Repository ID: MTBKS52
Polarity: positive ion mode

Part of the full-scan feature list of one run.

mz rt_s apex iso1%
575.539 913 1.9e1 -
567.572 913 1.5e1 -
686.667 913 1.1e1 -
590.574 913 3.0e1 -
580.578 913 3.0e1 -
468.470 913 1.6e1 -
181.994 913 7.1e0 -
443.333 913 6.1e0 -
510.498 914 3.3e1 -
102.131 914 2.9e1 -
183.967 914 2.5e1 -
588.552 914 2.2e1 -
546.500 914 2.0e1 -
302.905 914 1.8e1 -
586.541 914 1.7e1 -
502.468 914 7.1e0 -
550.541 914 3.9e1 -
510.513 914 3.4e1 -
554.557 914 2.7e1 -
117.964 914 2.6e1 -
576.544 914 2.4e1 -
659.636 914 1.2e1 -
651.683 914 1.1e1 -
560.520 915 2.7e1 -
636.635 915 2.4e1 -
518.475 915 1.8e1 -
504.462 915 1.8e1 -
642.605 915 1.6e1 -
640.632 915 1.3e1 -
245.884 915 4.4e1 -
338.348 915 2.7e1 -
582.590 915 2.4e1 -
662.669 915 2.1e1 -
532.493 915 2.1e1 -
537.525 915 2.0e1 -
563.536 915 1.7e1 -
637.662 915 1.6e1 -
535.499 915 1.5e1 -
514.532 915 1.1e1 -
653.580 915 6.1e0 -
494.471 916 2.9e1 -
632.616 916 2.4e1 -
574.533 916 2.1e1 -
544.492 916 1.9e1 -
661.634 916 1.6e1 -
550.532 916 4.1e1 -
453.792 916 3.3e1 -
616.588 916 1.8e1 -
630.610 916 1.6e1 -
691.673 916 1.1e1 -
102.094 916 1.1e1 -
138.983 917 4.1e1 -
284.915 917 4.1e1 -
480.455 917 1.7e1 -
247.890 917 1.4e1 -
645.596 917 1.3e1 -
621.600 917 1.2e1 -
471.337 917 1.1e1 -
600.549 917 1.5e1 -
640.582 917 1.4e1 -
109.524 917 1.3e1 -
559.492 917 9.1e0 -
157.095 917 8.4e0 -
594.594 918 3.4e1 -
604.583 918 3.3e1 -
636.647 918 2.6e1 -
622.636 918 2.5e1 -
304.899 918 1.2e1 -
507.475 918 1.0e1 -
684.651 918 1.3e1 -
577.567 918 1.2e1 -
490.431 918 6.8e0 -
608.613 919 4.2e1 -
593.290 919 2.8e1 -
185.999 919 1.6e1 -
113.518 919 1.5e1 -
470.487 919 1.5e1 -
246.891 919 1.3e1 -
102.512 919 1.0e1 -
111.962 919 9.1e0 -
594.268 919 8.1e0 -
113.971 919 3.9e1 -
596.621 919 2.9e1 -
559.140 919 2.1e1 -
555.576 919 1.8e1 -
182.195 919 1.6e1 -
516.471 919 1.0e1 -
242.889 919 9.1e0 -
576.553 920 3.9e1 -
664.688 920 1.8e1 -
637.647 920 1.7e1 -
626.579 920 1.7e1 -
155.001 920 1.4e1 -
606.600 920 3.4e1 -
581.588 920 2.1e1 -
137.970 920 1.9e1 -
284.920 921 3.8e1 -
241.893 921 3.1e1 -
624.647 921 2.8e1 -
676.676 921 2.3e1 -
611.641 921 1.6e1 -
102.090 921 1.3e1 -
552.552 921 4.4e1 -
562.536 921 3.8e1 -
142.993 921 3.7e1 -
594.594 921 3.4e1 -
568.590 921 3.2e1 -
648.644 921 2.8e1 -
616.588 921 2.6e1 -
618.601 922 2.8e1 -
522.504 922 4.0e1 -
634.631 922 3.4e1 -
553.559 922 2.7e1 -
561.530 922 1.8e1 -
672.658 922 1.6e1 -
102.963 922 6.3e0 -
566.568 923 3.7e1 -
100.959 923 2.4e1 -
241.888 923 2.4e1 -
537.520 923 2.0e1 -
563.533 923 1.9e1 -
605.582 923 1.8e1 -
647.618 923 1.1e1 -
692.623 923 3.8e1 -
165.996 923 3.6e1 -
586.531 923 2.2e1 -
100.963 923 2.2e1 -
567.558 923 1.9e1 -
549.530 923 1.9e1 -
558.496 923 1.8e1 -
667.718 923 1.0e1 -
101.971 923 7.1e0 -
554.564 924 3.3e1 -
582.593 924 3.3e1 -
138.982 924 3.1e1 -
512.514 924 3.0e1 -
494.467 924 2.8e1 -
660.633 924 2.7e1 -
581.598 924 1.9e1 -
652.674 924 1.8e1 -
109.520 924 1.2e1 -
622.624 924 3.8e1 -
608.615 924 3.7e1 -
677.670 924 1.4e1 -
136.025 924 1.4e1 -
124.089 924 7.1e0 -
602.563 925 2.9e1 -
532.492 925 1.9e1 -
534.506 925 3.9e1 -
456.462 925 1.2e1 -
536.522 926 4.5e1 -
284.918 926 4.4e1 -
620.611 926 3.7e1 -
498.506 926 2.8e1 -
523.505 926 2.3e1 -
102.128 926 1.9e1 -
246.890 926 7.0e0 -
131.535 926 6.5e0 -
602.548 926 3.2e1 -
596.600 926 2.8e1 -
146.986 926 2.8e1 -
616.573 926 2.4e1 -
577.546 926 1.9e1 -
506.471 926 1.9e1 -
495.488 926 9.1e0 -
548.520 927 4.5e1 -
606.590 927 4.1e1 -
568.584 927 3.4e1 -
561.510 927 2.2e1 -
117.969 927 2.2e1 -
666.681 927 2.1e1 -
535.497 927 1.9e1 -
622.638 927 4.4e1 -
245.885 927 4.1e1 -
544.506 927 1.5e1 -
508.489 928 3.9e1 -
546.512 928 3.2e1 -
565.557 928 3.1e1 -
579.571 928 2.6e1 -
581.585 928 2.1e1 -
611.623 928 2.0e1 -
156.991 928 1.8e1 -
301.140 928 8.1e0 -
616.581 928 2.6e1 -
646.631 928 2.6e1 -
700.676 928 1.2e1 -
496.491 929 3.4e1 -
136.027 929 1.3e1 -
113.518 929 1.0e1 -
490.453 929 8.1e0 -
482.481 930 2.9e1 -
660.627 930 2.0e1 -
241.893 930 2.8e1 -
313.916 930 2.5e1 -
572.517 930 2.1e1 -
647.618 930 1.8e1 -
117.964 930 1.6e1 -
589.549 930 1.6e1 -
607.616 931 2.2e1 -
114.022 931 1.9e1 -
556.576 931 1.7e1 -
500.531 931 1.4e1 -
691.687 931 9.1e0 -
105.953 931 8.1e0 -
608.610 931 4.0e1 -
632.612 931 3.8e1 -
620.612 931 3.4e1 -
648.636 931 3.0e1 -
621.614 931 2.8e1 -
662.674 931 2.4e1 -
633.605 931 1.6e1 -
516.471 931 1.2e1 -
583.607 931 1.1e1 -
592.581 932 4.5e1 59
676.671 932 2.7e1 -
541.547 932 1.5e1 -
666.666 932 1.5e1 -
224.993 932 1.4e1 -
584.497 932 1.0e1 -
602.573 932 4.2e1 -
588.552 932 3.2e1 -
605.580 932 2.3e1 -
537.521 932 1.9e1 -
149.025 932 1.1e1 -
112.970 932 1.0e1 -
187.984 932 7.1e0 -
548.516 933 4.1e1 -
138.976 933 2.3e1 -
535.512 933 2.2e1 -
105.961 933 1.6e1 -
643.591 933 1.5e1 -
102.089 933 1.2e1 -
582.596 933 3.1e1 -
542.574 933 1.7e1 -
649.646 933 1.6e1 -
125.976 933 1.1e1 -
478.445 933 1.0e1 -
613.653 933 8.1e0 -
579.576 934 2.9e1 -
638.672 934 2.7e1 -
101.510 934 2.7e1 -
577.550 934 2.6e1 -
614.574 934 2.5e1 -
603.566 934 2.1e1 -
246.885 934 1.1e1 -
618.597 934 3.9e1 -
563.545 934 2.2e1 -
700.673 934 1.6e1 -
629.603 934 1.1e1 -
600.558 935 2.7e1 -
616.592 935 2.7e1 -
492.459 935 2.0e1 -
341.918 935 1.4e1 -
468.462 935 1.2e1 -
689.681 935 1.2e1 -
240.889 935 7.1e0 -
622.621 935 3.4e1 -
553.554 935 2.8e1 -
652.668 935 2.4e1 -
114.018 935 2.1e1 -
927.247 935 1.6e1 -
137.964 935 1.0e1 -
526.539 936 4.2e1 -
510.500 936 4.2e1 -
568.589 936 3.9e1 -
146.985 936 3.5e1 -
537.515 936 2.4e1 -
482.468 936 2.4e1 -
645.613 936 1.6e1 -
472.490 936 8.1e0 -
674.664 936 2.9e1 -
728.680 936 9.7e0 -
589.550 937 2.1e1 -
544.493 937 1.6e1 -
157.091 937 9.1e0 -
650.661 937 3.6e1 -
619.621 937 1.7e1 -
304.892 937 8.7e0 -
551.528 938 2.6e1 -
518.461 938 1.5e1 -
648.649 938 3.3e1 -
508.491 938 3.2e1 -
539.540 938 2.7e1 -
244.895 938 1.6e1 -
516.442 938 1.1e1 -
634.625 939 3.7e1 -
688.674 939 2.5e1 -
163.996 939 1.3e1 -
125.975 939 7.1e0 -
187.987 939 7.1e0 -
582.595 940 3.9e1 -
660.644 940 3.4e1 -
563.544 940 2.5e1 -
651.670 940 2.4e1 -
112.969 940 1.1e1 -
103.961 940 2.4e1 -
224.989 940 1.7e1 -
691.677 940 1.3e1 -
339.347 941 4.2e1 -
602.565 941 3.6e1 -
588.544 941 3.5e1 -
630.600 941 2.7e1 -
676.663 941 2.6e1 -
668.595 941 1.2e1 -
495.853 941 9.1e0 -
522.507 941 4.3e1 -
145.960 941 3.1e1 -
574.536 941 3.1e1 -
607.596 941 2.9e1 -
546.508 941 2.8e1 -
565.548 941 2.8e1 -
658.633 941 2.4e1 -
690.685 941 2.3e1 -
586.540 941 2.3e1 -
666.680 941 2.3e1 -
626.582 941 1.9e1 -
480.465 941 1.5e1 -
629.576 941 1.3e1 -
171.151 941 1.0e1 -
101.965 941 9.1e0 -
568.571 942 4.2e1 -
618.589 942 3.3e1 -
241.894 942 2.8e1 -
649.656 942 2.3e1 -
532.502 942 2.0e1 -
523.518 942 1.8e1 -
149.025 942 1.3e1 -
109.522 942 1.3e1 -
167.990 942 1.1e1 -
102.512 942 7.1e0 -
616.579 942 3.9e1 51
622.625 942 3.6e1 -
722.692 942 1.0e1 -
496.488 943 3.2e1 -
520.482 943 3.1e1 -
273.257 943 2.1e1 -
705.691 943 1.7e1 -
504.461 943 1.5e1 -
146.987 943 4.0e1 -
662.665 943 3.3e1 -
644.613 943 2.9e1 -
140.967 943 2.1e1 -
165.996 943 1.9e1 -
172.994 943 8.1e0 -
632.619 944 3.7e1 -
563.533 944 3.0e1 -
549.527 944 2.6e1 -
541.552 944 2.2e1 -
555.566 944 2.1e1 -
522.499 944 3.7e1 -
581.586 944 2.7e1 -
102.132 944 2.6e1 -
661.644 944 2.6e1 -
103.960 944 2.4e1 -
605.584 944 2.2e1 -
673.633 944 1.7e1 -
492.450 944 1.2e1 -
526.526 945 3.9e1 -
506.473 945 2.4e1 -
621.613 945 2.4e1 -
156.993 945 1.4e1 -
137.968 945 1.3e1 -
655.617 945 1.0e1 -
185.991 945 1.0e1 -
651.661 945 3.2e1 -
579.576 945 3.2e1 -
113.966 945 2.6e1 -
157.085 945 1.2e1 -
124.093 945 8.1e0 -
744.735 946 9.1e0 -
494.810 946 8.8e0 -
602.558 946 3.8e1 -
841.544 946 1.9e1 -
584.605 946 1.4e1 -
630.595 947 3.6e1 -
534.506 947 3.5e1 -
528.540 947 2.4e1 -
520.486 947 2.3e1 -
627.570 947 2.0e1 -
631.608 947 1.5e1 -
637.644 947 2.9e1 -
561.518 947 2.2e1 -
548.523 948 4.2e1 -
567.568 948 3.6e1 -
700.666 948 2.0e1 -
393.217 948 1.8e1 -
665.681 948 1.7e1 -
102.093 948 1.5e1 -
698.680 948 1.5e1 -
478.444 948 1.2e1 -
115.966 948 3.1e1 -
565.570 948 2.8e1 -
678.675 948 2.0e1 -
649.648 948 1.9e1 -
224.993 948 1.2e1 -
102.129 949 2.7e1 -
560.528 949 2.5e1 -
586.532 949 2.4e1 -
644.617 949 2.8e1 -
286.910 949 1.7e1 -
